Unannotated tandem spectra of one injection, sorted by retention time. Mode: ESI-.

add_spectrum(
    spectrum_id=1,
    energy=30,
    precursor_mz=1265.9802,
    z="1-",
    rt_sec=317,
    mz=[139.1850, 163.9684, 412.0705, 525.6098],
    relInt=[96, 85, 96, 100]
)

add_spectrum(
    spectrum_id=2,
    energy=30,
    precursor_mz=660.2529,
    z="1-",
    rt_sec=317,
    mz=[84.1067, 116.9285, 124.9657, 283.2450, 327.2333, 333.9398, 524.2780],
    relInt=[21, 80, 21, 23, 100, 24, 81]
)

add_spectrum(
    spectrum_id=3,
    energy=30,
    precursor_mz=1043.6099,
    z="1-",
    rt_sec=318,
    mz=[62.0767, 250.1626, 283.2412, 327.2328, 343.7957, 524.2787, 732.5862, 761.7790],
    relInt=[9, 12, 28, 100, 13, 55, 15, 14]
)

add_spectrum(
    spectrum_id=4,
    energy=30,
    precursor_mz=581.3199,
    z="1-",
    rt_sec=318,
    mz=[61.9880, 279.2344],
    relInt=[100, 8]
)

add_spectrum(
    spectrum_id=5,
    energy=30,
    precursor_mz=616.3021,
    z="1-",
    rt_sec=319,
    mz=[78.9589, 96.9602, 96.9695],
    relInt=[19, 18, 100]
)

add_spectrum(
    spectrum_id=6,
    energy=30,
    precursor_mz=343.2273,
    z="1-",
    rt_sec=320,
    mz=[59.0134, 117.0764, 142.0238, 199.2385, 219.2116, 230.7716, 281.2270, 343.2233],
    relInt=[88, 67, 63, 88, 86, 74, 88, 100]
)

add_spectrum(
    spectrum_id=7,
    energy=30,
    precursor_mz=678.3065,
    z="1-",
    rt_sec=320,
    mz=[115.9206, 127.1699, 130.9832, 158.9754, 168.0520, 415.8966, 610.5311],
    relInt=[100, 3, 7, 51, 3, 4, 5]
)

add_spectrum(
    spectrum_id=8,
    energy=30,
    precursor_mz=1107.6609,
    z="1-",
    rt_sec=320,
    mz=[80.0155, 279.2324, 288.0804, 303.2333, 311.2711, 528.3064, 928.3949],
    relInt=[16, 100, 19, 64, 15, 59, 18]
)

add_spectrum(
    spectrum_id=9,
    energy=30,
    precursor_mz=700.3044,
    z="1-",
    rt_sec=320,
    mz=[96.9696, 106.9943, 112.9855, 178.9509, 182.9399, 199.0070, 279.2317, 537.9693],
    relInt=[12, 5, 100, 6, 6, 5, 6, 5]
)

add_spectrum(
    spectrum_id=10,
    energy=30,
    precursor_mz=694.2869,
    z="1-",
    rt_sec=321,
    mz=[124.8306, 146.9612, 170.8153, 174.9557, 318.7246],
    relInt=[3, 48, 4, 100, 4]
)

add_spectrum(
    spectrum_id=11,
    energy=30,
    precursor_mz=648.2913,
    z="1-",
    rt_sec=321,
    mz=[128.9598, 152.9963, 279.2323, 306.1010, 447.1177, 504.3099, 505.3152],
    relInt=[68, 10, 100, 10, 9, 14, 10]
)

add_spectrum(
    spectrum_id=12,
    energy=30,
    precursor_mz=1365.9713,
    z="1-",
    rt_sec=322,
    mz=[55.9824, 82.9698, 452.7436, 567.1771, 621.4122],
    relInt=[58, 64, 98, 89, 100]
)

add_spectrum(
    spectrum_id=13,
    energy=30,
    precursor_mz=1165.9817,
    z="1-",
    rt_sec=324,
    mz=[110.9594, 361.8833, 625.1931, 740.3965, 999.8610, 1059.0771, 1103.4408],
    relInt=[71, 86, 79, 93, 98, 91, 100]
)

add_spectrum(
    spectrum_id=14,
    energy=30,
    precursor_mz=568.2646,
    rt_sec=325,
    mz=[160.7954, 235.0634, 259.2413, 280.2337, 281.2382, 290.7547, 303.2324, 414.4328, 500.2773, 557.5511],
    relInt=[3, 3, 5, 10, 4, 3, 100, 3, 30, 4]
)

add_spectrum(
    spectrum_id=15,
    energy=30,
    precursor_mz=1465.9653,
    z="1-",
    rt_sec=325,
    mz=[59.0363, 429.4429, 963.8779, 1318.0327],
    relInt=[57, 93, 96, 100]
)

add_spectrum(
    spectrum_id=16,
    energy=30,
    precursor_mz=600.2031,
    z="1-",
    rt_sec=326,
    mz=[61.9882, 78.9589, 152.9954, 179.8912, 196.8946, 287.1847, 335.8428, 481.2285, 501.9153, 600.2090],
    relInt=[11, 56, 100, 22, 28, 13, 13, 13, 14, 21]
)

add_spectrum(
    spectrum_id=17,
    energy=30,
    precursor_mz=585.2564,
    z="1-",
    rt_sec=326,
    mz=[52.0006, 61.9879, 100.9823, 259.2445, 303.2332, 304.2375, 322.8800, 449.2318, 500.2796, 585.2557],
    relInt=[6, 36, 7, 7, 100, 12, 7, 6, 14, 13]
)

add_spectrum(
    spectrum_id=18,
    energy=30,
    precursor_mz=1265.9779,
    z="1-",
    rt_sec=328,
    mz=[152.0638, 190.8585, 350.8294, 430.4314, 728.4543],
    relInt=[78, 69, 78, 74, 100]
)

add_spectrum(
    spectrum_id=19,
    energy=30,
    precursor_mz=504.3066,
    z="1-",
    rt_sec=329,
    mz=[73.1468, 74.1999, 78.6981, 91.8099, 97.2354, 103.9105, 279.2328],
    relInt=[4, 3, 4, 4, 4, 4, 100]
)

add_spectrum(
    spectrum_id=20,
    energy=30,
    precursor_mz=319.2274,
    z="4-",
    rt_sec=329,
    mz=[59.0135, 167.1076, 179.1076, 257.2274, 301.2169, 312.3759, 319.2280, 832.0343, 881.1352, 1113.4020],
    relInt=[8, 23, 61, 22, 36, 5, 100, 5, 5, 7]
)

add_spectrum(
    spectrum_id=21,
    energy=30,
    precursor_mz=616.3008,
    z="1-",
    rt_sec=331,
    mz=[78.9589, 96.9598, 96.9694, 112.9408, 137.8856, 232.9548, 346.8095, 465.9204, 531.1210, 544.5365],
    relInt=[29, 19, 100, 4, 4, 5, 4, 5, 4, 4]
)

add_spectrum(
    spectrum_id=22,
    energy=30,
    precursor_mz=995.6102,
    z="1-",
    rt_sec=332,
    mz=[214.0492, 279.2327, 476.2773],
    relInt=[3, 100, 23]
)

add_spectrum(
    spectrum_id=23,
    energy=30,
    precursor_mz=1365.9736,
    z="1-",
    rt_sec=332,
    mz=[74.0740, 520.2352, 995.9299, 1040.0514],
    relInt=[64, 98, 100, 91]
)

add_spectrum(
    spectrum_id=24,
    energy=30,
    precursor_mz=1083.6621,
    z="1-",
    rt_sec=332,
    mz=[224.0694, 227.0573, 279.2328, 481.6575, 504.3076, 521.3842, 598.8096, 657.0977, 864.7689, 920.4911],
    relInt=[4, 4, 100, 4, 49, 4, 4, 5, 4, 6]
)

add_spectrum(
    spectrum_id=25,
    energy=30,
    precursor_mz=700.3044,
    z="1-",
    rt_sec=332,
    mz=[51.9806, 56.9039, 96.9693, 106.0609, 112.9855, 135.8196, 148.8971, 166.8812, 176.0613, 619.3908],
    relInt=[5, 6, 7, 5, 100, 6, 5, 6, 6, 7]
)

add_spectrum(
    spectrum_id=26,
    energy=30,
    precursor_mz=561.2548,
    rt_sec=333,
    mz=[53.9719, 61.9879, 87.0309, 154.8455, 155.0409, 279.2325, 280.2365, 476.2758, 541.7813, 561.2576],
    relInt=[3, 20, 3, 3, 3, 100, 4, 6, 5, 7]
)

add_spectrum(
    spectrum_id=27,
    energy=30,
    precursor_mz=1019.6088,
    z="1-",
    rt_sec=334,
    mz=[60.0292, 192.0038, 279.2320, 303.2329, 500.2790, 829.6949],
    relInt=[12, 12, 22, 100, 50, 15]
)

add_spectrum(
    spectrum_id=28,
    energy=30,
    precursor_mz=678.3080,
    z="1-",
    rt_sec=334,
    mz=[91.0573, 115.9206, 130.9838, 158.9760, 166.0314, 219.9533, 273.9092, 356.7546],
    relInt=[5, 100, 7, 58, 5, 5, 5, 5]
)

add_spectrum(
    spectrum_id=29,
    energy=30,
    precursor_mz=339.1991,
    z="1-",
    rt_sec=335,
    mz=[84.8022, 183.0115, 339.1995],
    relInt=[1, 8, 100]
)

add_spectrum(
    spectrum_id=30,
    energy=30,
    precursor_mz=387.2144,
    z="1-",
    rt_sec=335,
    mz=[90.0463, 179.1073, 202.2184, 262.0818, 319.2268, 367.9457],
    relInt=[26, 38, 24, 35, 100, 26]
)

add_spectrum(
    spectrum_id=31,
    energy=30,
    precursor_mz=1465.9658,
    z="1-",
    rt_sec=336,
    mz=[67.1659, 91.8047, 91.8093, 108.9665, 111.2879, 124.2465, 233.6956, 321.1960, 435.5828, 1398.9983],
    relInt=[59, 74, 100, 74, 60, 63, 64, 80, 77, 75]
)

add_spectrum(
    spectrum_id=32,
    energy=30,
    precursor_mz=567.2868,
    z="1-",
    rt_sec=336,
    mz=[78.9590, 96.9694, 279.2333, 280.2362, 281.2392, 282.2426, 357.0883, 506.3123, 507.3146, 567.2865],
    relInt=[100, 26, 18, 20, 27, 17, 40, 7, 19, 52]
)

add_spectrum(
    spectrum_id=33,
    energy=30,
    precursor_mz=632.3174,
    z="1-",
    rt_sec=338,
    mz=[112.9856, 611.4923],
    relInt=[100, 4]
)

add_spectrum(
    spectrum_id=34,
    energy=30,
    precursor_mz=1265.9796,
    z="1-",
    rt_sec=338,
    mz=[56.9636, 72.9837, 87.0281, 219.2756, 431.0397],
    relInt=[76, 100, 93, 99, 96]
)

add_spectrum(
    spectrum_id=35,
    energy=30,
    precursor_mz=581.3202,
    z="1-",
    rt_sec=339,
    mz=[61.9880, 100.9087, 121.0474, 175.0255, 179.7790, 305.2498, 306.2508, 410.2497, 424.3319, 494.7824],
    relInt=[100, 3, 4, 4, 3, 4, 13, 4, 4, 3]
)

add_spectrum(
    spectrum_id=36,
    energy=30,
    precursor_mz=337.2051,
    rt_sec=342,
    mz=[84.9287, 96.9599, 337.2054],
    relInt=[1, 27, 100]
)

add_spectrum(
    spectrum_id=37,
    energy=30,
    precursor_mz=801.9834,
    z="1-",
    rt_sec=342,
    mz=[61.9880, 67.0083, 292.1636, 403.0260, 413.8028, 496.6579, 710.6219],
    relInt=[100, 7, 7, 7, 8, 8, 9]
)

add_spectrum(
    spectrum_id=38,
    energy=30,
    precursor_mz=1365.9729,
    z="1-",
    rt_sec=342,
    mz=[56.9403, 150.1403, 513.1262, 527.6016, 618.2939, 644.3591, 691.8286, 741.0361, 896.3264, 951.2315],
    relInt=[54, 67, 78, 77, 79, 82, 81, 84, 100, 86]
)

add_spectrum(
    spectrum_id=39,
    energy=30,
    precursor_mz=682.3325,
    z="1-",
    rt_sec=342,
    mz=[60.9494, 112.9855, 143.1490, 152.9960, 158.1210, 374.2856, 458.7511, 591.0649],
    relInt=[8, 100, 9, 12, 9, 11, 9, 10]
)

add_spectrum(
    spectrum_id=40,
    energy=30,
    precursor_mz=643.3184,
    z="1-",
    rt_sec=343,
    mz=[73.9190, 78.9589, 96.9697, 328.2455, 357.0887, 424.3214, 643.3216],
    relInt=[4, 100, 38, 5, 45, 5, 36]
)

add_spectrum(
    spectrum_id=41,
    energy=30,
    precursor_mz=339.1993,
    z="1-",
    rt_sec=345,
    mz=[84.8024, 183.0118, 339.1995],
    relInt=[1, 8, 100]
)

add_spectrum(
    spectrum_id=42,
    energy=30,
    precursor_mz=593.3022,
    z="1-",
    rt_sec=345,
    mz=[78.9589, 96.9693, 281.2490, 302.2382, 306.2525, 357.0876, 421.0341, 509.2916, 511.9228, 593.3057],
    relInt=[100, 25, 32, 4, 5, 35, 4, 4, 4, 53]
)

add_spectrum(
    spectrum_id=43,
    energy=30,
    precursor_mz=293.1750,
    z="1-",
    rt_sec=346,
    mz=[96.9598, 136.0890, 192.1160, 193.1593, 220.1466, 221.1546, 233.0087, 236.1050, 249.1864, 293.1791],
    relInt=[23, 6, 13, 27, 33, 100, 20, 92, 7, 62]
)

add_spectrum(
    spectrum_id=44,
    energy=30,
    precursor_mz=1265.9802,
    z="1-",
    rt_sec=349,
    mz=[75.9566, 81.0085, 219.1024, 244.7346, 269.7875, 354.1927, 430.0059, 703.9243, 857.7637, 1012.8851],
    relInt=[60, 69, 70, 73, 76, 78, 87, 83, 78, 100]
)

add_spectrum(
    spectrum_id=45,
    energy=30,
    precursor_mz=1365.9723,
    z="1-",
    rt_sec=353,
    mz=[58.9345, 92.0415, 169.1450, 249.9259, 279.0637, 383.9931, 540.3536, 832.2446, 940.7778],
    relInt=[65, 93, 94, 84, 90, 92, 96, 95, 100]
)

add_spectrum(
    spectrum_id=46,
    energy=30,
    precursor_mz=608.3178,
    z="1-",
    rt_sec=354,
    mz=[61.9879, 112.9855, 136.8493, 146.1295, 200.7967, 255.2320, 563.6899],
    relInt=[8, 100, 6, 6, 6, 7, 7]
)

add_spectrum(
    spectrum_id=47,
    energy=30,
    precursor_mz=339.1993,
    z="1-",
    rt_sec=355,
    mz=[183.0115, 339.1995],
    relInt=[7, 100]
)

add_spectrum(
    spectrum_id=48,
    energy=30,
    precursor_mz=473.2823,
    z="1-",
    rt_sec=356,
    mz=[205.1598, 263.9046, 446.1844, 473.2821],
    relInt=[2, 1, 2, 100]
)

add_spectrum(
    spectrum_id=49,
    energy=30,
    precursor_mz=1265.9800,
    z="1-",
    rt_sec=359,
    mz=[64.0391, 70.0460, 77.9054, 116.1195, 142.9917, 313.1489, 323.7053, 364.1740, 706.4537, 1248.3281],
    relInt=[64, 56, 67, 81, 64, 80, 75, 83, 84, 100]
)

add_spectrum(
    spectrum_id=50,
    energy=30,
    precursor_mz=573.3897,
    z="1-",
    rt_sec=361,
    mz=[288.2924, 513.3687],
    relInt=[100, 13]
)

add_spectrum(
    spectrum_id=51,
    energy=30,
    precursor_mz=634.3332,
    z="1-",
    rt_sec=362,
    mz=[112.9856, 238.2363, 242.1893, 279.1516, 552.1578, 624.1888],
    relInt=[100, 5, 6, 5, 5, 6]
)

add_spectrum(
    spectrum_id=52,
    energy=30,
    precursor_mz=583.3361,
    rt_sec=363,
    mz=[61.9880, 281.2502],
    relInt=[100, 4]
)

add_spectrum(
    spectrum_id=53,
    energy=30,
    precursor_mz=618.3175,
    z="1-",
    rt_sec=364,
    mz=[78.9589, 96.9601, 96.9694, 152.9952],
    relInt=[33, 27, 100, 3]
)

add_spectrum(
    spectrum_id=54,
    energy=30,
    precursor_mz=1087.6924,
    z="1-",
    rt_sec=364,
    mz=[62.0512, 231.0482, 281.2481, 506.3258, 566.3429, 686.1026, 1014.3877],
    relInt=[3, 3, 100, 34, 4, 4, 3]
)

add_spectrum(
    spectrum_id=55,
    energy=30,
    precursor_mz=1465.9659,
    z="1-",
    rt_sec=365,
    mz=[60.0405, 119.9664, 365.9012, 421.4755, 503.3152, 511.1771, 568.5589, 787.4117, 1162.6675],
    relInt=[66, 70, 100, 89, 96, 100, 90, 96, 99]
)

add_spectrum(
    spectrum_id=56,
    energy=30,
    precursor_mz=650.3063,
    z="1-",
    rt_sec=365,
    mz=[128.0355, 128.9599, 281.2484, 438.7866, 506.3247],
    relInt=[9, 61, 100, 10, 14]
)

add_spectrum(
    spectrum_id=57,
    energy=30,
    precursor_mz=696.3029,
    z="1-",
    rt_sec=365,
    mz=[146.9613, 174.9560, 316.2915, 579.6214, 667.7997],
    relInt=[54, 100, 5, 5, 5]
)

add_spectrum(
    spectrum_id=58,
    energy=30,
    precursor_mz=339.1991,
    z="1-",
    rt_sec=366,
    mz=[71.0110, 91.8076, 183.0117, 339.1996],
    relInt=[1, 2, 7, 100]
)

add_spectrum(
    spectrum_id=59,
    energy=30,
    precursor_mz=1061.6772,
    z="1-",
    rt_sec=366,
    mz=[255.2330, 281.2194, 281.2485, 480.3097, 506.3236, 768.5202, 792.0232],
    relInt=[74, 5, 100, 39, 31, 3, 3]
)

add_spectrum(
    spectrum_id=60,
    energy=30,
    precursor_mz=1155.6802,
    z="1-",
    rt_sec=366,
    mz=[55.5673, 91.8062, 91.8112, 96.6666, 107.6478, 108.5721, 112.9855, 140.3062, 175.7754, 761.4886],
    relInt=[10, 17, 13, 14, 14, 11, 100, 11, 13, 16]
)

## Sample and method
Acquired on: Thermo Q Exactive Orbitrap
Study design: Heart lipidomics of wild type and CHCHD10 S55L heterozygous knock-in mice fed a control or high fat diet from in utero until 75 days. The study tests how high fat diet alters the heart lipid profile in mutant versus wild type mice.
Sample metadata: run type: pooled QC; method: negative mode; sample source: Heart; treatment: Control Diet; genotype: CHCHD10 S55L Het
Data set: Effect of high fat diet on heart lipidome in CHCHD10 mutant mice
